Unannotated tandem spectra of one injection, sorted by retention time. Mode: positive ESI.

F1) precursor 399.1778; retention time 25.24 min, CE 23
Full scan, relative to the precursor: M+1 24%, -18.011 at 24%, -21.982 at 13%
399.178:100 228.963:3 216.746:2 99.115:2 388.391:2

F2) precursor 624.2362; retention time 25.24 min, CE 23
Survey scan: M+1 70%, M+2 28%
88.978:100 341.905:78 406.040:72 239.807:72 172.861:68 186.817:65 169.012:63

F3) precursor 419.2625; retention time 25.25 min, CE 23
202.089:100 228.967:73 52.991:54 414.148:49 68.985:47 222.092:47 229.806:47

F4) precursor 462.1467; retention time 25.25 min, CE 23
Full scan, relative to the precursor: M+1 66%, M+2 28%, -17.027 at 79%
369.071:100 425.519:86 376.344:86 205.135:81 231.146:81 64.082:75

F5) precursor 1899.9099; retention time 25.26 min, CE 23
228.967:100 202.089:45 390.065:23 1549.667:22 1259.053:22 397.975:20 208.258:19

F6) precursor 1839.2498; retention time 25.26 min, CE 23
202.089:100 618.926:59 375.065:55 662.016:52 600.644:51 168.504:46

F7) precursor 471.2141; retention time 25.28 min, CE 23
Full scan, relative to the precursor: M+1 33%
471.214:100 228.963:86 349.781:19 394.903:19 364.106:18 267.322:17 54.965:17 217.997:17 224.840:15 213.109:15

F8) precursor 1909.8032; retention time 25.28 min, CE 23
202.078:100 1618.595:26 1001.242:23 224.380:22 448.159:20 999.819:20 288.654:19 603.811:19 169.956:19 400.220:18 251.550:18 304.260:18

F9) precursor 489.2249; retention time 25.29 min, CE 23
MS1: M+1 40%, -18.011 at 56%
202.078:100 228.965:22 82.955:15 108.006:13

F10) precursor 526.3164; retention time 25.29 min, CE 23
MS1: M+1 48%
202.078:100 125.903:22 325.885:20 325.280:20 69.925:19 119.913:19 133.093:18 365.123:18 103.128:17

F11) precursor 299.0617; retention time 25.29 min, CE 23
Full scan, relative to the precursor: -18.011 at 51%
202.077:100 225.128:23 290.189:17 226.175:15 97.074:14

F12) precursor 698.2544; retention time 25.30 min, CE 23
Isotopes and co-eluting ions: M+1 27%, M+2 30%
202.078:100 228.965:29 295.103:25 99.093:24 302.025:24 240.998:22 430.328:22 596.619:22 145.996:21 201.830:21 76.045:20 564.412:20

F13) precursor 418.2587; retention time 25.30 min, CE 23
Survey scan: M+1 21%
202.078:100 117.964:18 205.078:17 74.879:16 233.174:15 222.836:15 73.063:14 91.023:14 187.784:14

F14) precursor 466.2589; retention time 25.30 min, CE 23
202.078:100 277.529:19 61.614:18 85.430:17 115.478:16 91.456:15 60.889:14 139.378:14

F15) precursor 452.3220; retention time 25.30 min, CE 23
228.960:100 228.975:47 88.978:39 61.026:37 122.959:35 202.109:34 337.259:33 169.164:33 74.008:32 181.790:31

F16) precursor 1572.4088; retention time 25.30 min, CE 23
202.078:100 1420.985:36 180.498:32 804.505:31 268.089:31 208.812:31 313.117:29 267.368:28 364.918:28 729.260:27 163.176:27 363.452:26 492.709:25

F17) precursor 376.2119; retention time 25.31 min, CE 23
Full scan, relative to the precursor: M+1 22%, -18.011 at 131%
202.078:100 345.946:22 343.980:21 168.966:21 173.856:21 179.941:21 198.770:21 127.010:19 103.099:19 124.989:19 132.918:18

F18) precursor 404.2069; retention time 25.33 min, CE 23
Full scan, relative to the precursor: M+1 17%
345.925:100 191.802:88 271.955:79 62.939:73 361.827:71 53.900:69 304.882:68 321.929:67 84.909:66

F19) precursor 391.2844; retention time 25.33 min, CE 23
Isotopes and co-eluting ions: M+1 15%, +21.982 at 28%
192.777:100 52.973:83 297.697:77 122.039:77 228.970:76

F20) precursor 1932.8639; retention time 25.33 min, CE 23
202.066:100 1588.649:59 942.490:58 826.303:55 777.833:52 868.956:51 359.494:50 174.181:49 502.809:49 304.684:46

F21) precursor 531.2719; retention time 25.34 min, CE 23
531.272:100 228.971:69 228.957:43 279.229:24 160.098:23 232.972:23 133.098:22 270.032:22 157.080:21 150.061:21

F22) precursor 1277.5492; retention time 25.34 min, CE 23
228.959:100 202.089:72 341.232:39 1241.271:38 178.172:36 466.495:33 313.387:33 338.905:31

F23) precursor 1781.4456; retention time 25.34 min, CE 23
228.970:100 665.989:30 1721.006:30 153.044:30 1115.351:30 253.448:29 202.406:28 216.894:28 753.174:27 420.499:27 154.360:27 163.350:26 239.109:24

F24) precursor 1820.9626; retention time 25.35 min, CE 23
1147.442:100 172.514:100 460.572:99 962.439:94 178.207:91 322.092:86 984.971:84 1155.497:83 563.271:78 213.690:78

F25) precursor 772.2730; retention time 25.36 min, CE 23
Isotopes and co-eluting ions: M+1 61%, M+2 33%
202.089:100 80.948:57 228.964:56 284.202:52 537.550:47 201.146:45 293.028:45 177.975:45 316.080:45 742.883:43

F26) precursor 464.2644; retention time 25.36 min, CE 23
160.651:100 143.365:89 158.217:85 108.736:84 189.057:84 111.365:79 58.504:79 109.335:79 190.477:78 75.263:77 77.806:77 121.364:75 245.477:75 61.661:74

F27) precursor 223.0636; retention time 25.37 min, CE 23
223.063:100 106.130:17 158.029:17 111.058:16 69.084:16 59.041:15 157.153:15

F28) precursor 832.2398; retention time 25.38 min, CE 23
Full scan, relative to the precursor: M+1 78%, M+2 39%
355.070:100 429.089:20 299.062:18 239.095:14 359.029:14 281.052:12 202.089:11 743.284:9 315.135:8 88.978:7 92.051:7 420.292:7 344.213:7

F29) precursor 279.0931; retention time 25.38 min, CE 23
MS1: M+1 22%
279.093:100 59.078:6 274.231:6 134.687:5 110.264:5 56.555:5

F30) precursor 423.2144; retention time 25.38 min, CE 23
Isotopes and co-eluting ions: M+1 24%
423.214:100 202.089:11 228.966:9 343.126:7 376.212:6 320.198:6

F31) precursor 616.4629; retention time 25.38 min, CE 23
228.963:100 202.089:31 504.101:22 413.900:22 471.200:20 430.686:19 146.933:19 498.839:19 526.782:19 148.906:17

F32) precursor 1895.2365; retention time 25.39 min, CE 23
202.089:100 519.002:62 192.713:51 445.661:48 485.327:46 166.003:46 296.132:46 334.759:45 368.242:45

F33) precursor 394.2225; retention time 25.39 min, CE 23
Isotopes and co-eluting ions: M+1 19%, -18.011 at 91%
228.966:100 88.978:98 369.405:94 130.998:85 130.052:81 179.887:81 325.186:78 196.074:76

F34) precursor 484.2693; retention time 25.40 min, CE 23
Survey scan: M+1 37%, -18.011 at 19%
484.276:100 312.733:35 132.083:34 394.081:33 221.910:32 317.677:32 282.817:31 113.128:30 375.408:30 132.823:30

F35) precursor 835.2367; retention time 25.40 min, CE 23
355.071:100 356.070:95 618.869:59 452.699:55 91.977:54 623.607:54 741.436:52 169.993:50 106.099:49

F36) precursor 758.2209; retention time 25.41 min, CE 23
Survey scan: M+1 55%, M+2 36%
299.062:100 429.089:66 503.108:58 415.037:55 355.070:53 359.028:43 281.051:34 239.094:25 221.085:19 149.045:9 167.056:9 295.103:8 299.082:8 80.948:6 341.020:6 292.798:5 239.081:5 253.111:5

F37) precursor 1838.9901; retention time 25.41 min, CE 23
1517.048:100 409.916:92 549.077:88 218.074:86 549.831:85 203.534:83 245.717:83 547.649:78

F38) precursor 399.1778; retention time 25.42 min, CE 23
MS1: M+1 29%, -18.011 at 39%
399.178:100 228.964:4 244.121:2 169.008:2

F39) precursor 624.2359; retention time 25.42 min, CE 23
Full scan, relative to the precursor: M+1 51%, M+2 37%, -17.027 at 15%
569.656:100 283.162:94 483.069:93 129.931:93 116.017:87

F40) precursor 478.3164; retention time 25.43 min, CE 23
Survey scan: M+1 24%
220.230:100 58.904:98 371.115:97 86.912:93 86.984:93 282.221:93 114.909:78

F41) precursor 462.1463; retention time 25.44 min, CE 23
202.089:100 354.371:63 99.960:62 414.468:60 105.101:55 115.024:49

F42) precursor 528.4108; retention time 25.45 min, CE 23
379.104:100 168.857:93 69.894:91 75.090:88

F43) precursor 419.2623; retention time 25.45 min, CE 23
202.089:100 292.283:62 350.117:57 166.075:57 172.040:56 408.787:55 324.072:55 165.874:54 76.046:53 158.046:53

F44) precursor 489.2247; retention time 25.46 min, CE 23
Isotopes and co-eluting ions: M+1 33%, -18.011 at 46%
489.225:100 108.132:6 142.016:5 98.964:5 234.147:5

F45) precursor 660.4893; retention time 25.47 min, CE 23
436.336:100 86.072:96 627.125:90 341.690:88 253.053:88

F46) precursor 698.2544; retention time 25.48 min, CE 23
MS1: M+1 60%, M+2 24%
202.089:100 295.104:97 228.965:71 88.978:70 239.095:67 369.123:56 624.513:52 552.663:52 366.384:51 436.510:47 114.142:45 110.063:44 123.949:41 117.894:41

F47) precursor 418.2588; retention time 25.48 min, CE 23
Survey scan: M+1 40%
228.964:100 230.792:86 315.303:86 169.964:80 299.355:79 221.957:77 335.761:77 69.983:75 52.014:72 369.061:72 304.742:67 99.962:64

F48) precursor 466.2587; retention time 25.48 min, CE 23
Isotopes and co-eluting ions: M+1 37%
202.089:100 229.871:73 138.965:71 456.306:70 88.978:65 72.897:63 90.049:58

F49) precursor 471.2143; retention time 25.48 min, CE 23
471.215:100 343.739:17 121.991:16 70.061:16 439.326:15 224.254:15 228.969:15 174.910:14 177.176:14 100.984:14 136.152:14 76.969:14 115.000:14 55.013:13

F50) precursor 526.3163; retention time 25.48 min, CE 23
159.409:100 88.978:100 63.397:99 140.478:99 97.204:95 435.104:94 100.443:94 64.737:94 367.237:93 124.673:93 134.198:92 72.716:89 120.590:88 174.265:87 75.591:86 61.654:83

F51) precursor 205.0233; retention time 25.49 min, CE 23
205.023:100 88.978:20 202.089:13 67.051:8 103.948:8

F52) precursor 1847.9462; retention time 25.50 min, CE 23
202.089:100 1035.863:69 1451.272:68 540.412:67 808.448:65 243.064:62 616.346:58 215.986:55 836.958:54 430.270:53

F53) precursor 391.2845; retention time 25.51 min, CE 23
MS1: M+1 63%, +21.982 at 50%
150.043:100 304.734:86 330.340:83 54.049:77 93.892:75

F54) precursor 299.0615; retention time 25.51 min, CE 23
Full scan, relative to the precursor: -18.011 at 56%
225.128:100 51.930:82 150.052:79 126.856:78 277.309:71 253.802:64

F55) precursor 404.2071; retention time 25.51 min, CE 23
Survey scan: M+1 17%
88.978:100 174.102:91 326.885:82 346.873:81 66.021:80

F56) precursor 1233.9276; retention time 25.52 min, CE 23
202.089:100 679.739:55 593.964:55 929.323:55 318.366:52 812.460:52 259.057:46

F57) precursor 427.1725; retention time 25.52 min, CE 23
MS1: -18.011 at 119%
427.173:100 301.114:22 204.855:22 148.959:21 180.066:20

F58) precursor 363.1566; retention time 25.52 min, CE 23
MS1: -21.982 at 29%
363.156:100 202.066:31 233.054:29 126.942:18 174.129:17 81.889:16 53.948:15 198.070:15

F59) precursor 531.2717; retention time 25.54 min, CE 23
531.273:100 202.089:48 228.964:32 134.946:25 246.731:24 118.858:23

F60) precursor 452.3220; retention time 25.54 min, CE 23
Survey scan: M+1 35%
202.078:100 364.563:19 65.588:18 57.831:18 77.169:18 53.717:17 132.135:16 101.244:15 264.547:15 62.940:14

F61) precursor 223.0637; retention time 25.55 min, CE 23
223.064:100 202.078:85 190.222:17 89.045:13

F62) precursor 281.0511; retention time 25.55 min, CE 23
202.078:100 281.051:64 87.976:21 115.070:18

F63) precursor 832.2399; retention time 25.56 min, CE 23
355.070:100 202.077:43 299.063:26 239.095:21 221.085:19 429.089:17 359.030:14 415.038:11 281.052:11 722.876:10 697.107:9 106.039:9 188.080:9 217.877:9 476.357:9

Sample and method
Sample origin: Homo sapiens
Mass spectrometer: Thermo Orbitrap Exploris 240
Run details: material: cultured fibroblast cells; treatment: mock infection; strain: HFF-hTERT fibroblasts; time: 48 hours post infection; chromatography: Reversed phase; Phenomenex Kinetex C18 (100 x 2.1mm,2.6um)
Project: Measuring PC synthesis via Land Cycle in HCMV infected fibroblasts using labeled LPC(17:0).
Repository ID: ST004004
